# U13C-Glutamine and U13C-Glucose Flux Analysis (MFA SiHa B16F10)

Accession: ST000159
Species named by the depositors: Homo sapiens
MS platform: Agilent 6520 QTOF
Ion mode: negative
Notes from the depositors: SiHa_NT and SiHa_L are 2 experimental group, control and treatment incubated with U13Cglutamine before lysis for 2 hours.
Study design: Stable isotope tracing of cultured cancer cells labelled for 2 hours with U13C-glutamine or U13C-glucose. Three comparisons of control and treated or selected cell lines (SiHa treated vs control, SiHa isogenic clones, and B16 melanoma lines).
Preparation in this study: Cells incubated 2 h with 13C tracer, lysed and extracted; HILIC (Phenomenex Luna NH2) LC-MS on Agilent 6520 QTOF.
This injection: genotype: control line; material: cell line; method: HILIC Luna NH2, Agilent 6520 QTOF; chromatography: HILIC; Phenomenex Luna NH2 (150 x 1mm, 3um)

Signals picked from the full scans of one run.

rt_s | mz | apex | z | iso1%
604 | 277.069 | 1.4e3 | - | -
604 | 754.556 | 1.1e3 | - | -
605 | 309.082 | 3.5e3 | - | -
605 | 114.024 | 2.7e3 | - | -
605 | 311.090 | 1.8e3 | - | -
605 | 305.110 | 1.6e3 | - | -
605 | 340.097 | 1.4e3 | - | -
605 | 278.072 | 1.3e3 | - | -
605 | 383.114 | 1.2e3 | - | -
605 | 163.041 | 1.2e3 | - | -
605 | 846.545 | 1.0e3 | - | -
606 | 279.068 | 3.3e3 | - | -
606 | 304.072 | 2.6e3 | - | -
606 | 522.281 | 2.6e3 | - | -
606 | 1013.036 | 2.5e3 | - | -
606 | 236.061 | 2.4e3 | - | -
606 | 149.055 | 1.7e3 | - | -
606 | 89.025 | 1.4e3 | - | -
606 | 92.034 | 1.3e3 | - | -
606 | 161.996 | 1.2e3 | - | -
607 | 291.098 | 2.2e3 | - | -
607 | 280.083 | 1.7e3 | - | -
607 | 116.033 | 1.7e3 | - | -
607 | 300.990 | 1.7e3 | - | -
607 | 337.082 | 1.6e3 | - | -
607 | 294.081 | 1.6e3 | - | -
607 | 120.039 | 1.5e3 | - | -
607 | 135.045 | 1.5e3 | - | -
607 | 417.073 | 1.2e3 | - | -
607 | 453.178 | 1.0e3 | - | -
608 | 423.104 | 2.7e3 | - | -
609 | 323.080 | 3.8e3 | - | -
609 | 226.088 | 3.4e3 | - | -
609 | 422.105 | 2.3e3 | - | -
609 | 420.099 | 1.8e3 | - | -
609 | 195.053 | 1.7e3 | - | -
609 | 419.094 | 1.7e3 | - | -
609 | 129.019 | 1.3e3 | - | -
609 | 126.016 | 1.2e3 | - | -
609 | 421.099 | 1.2e3 | - | -
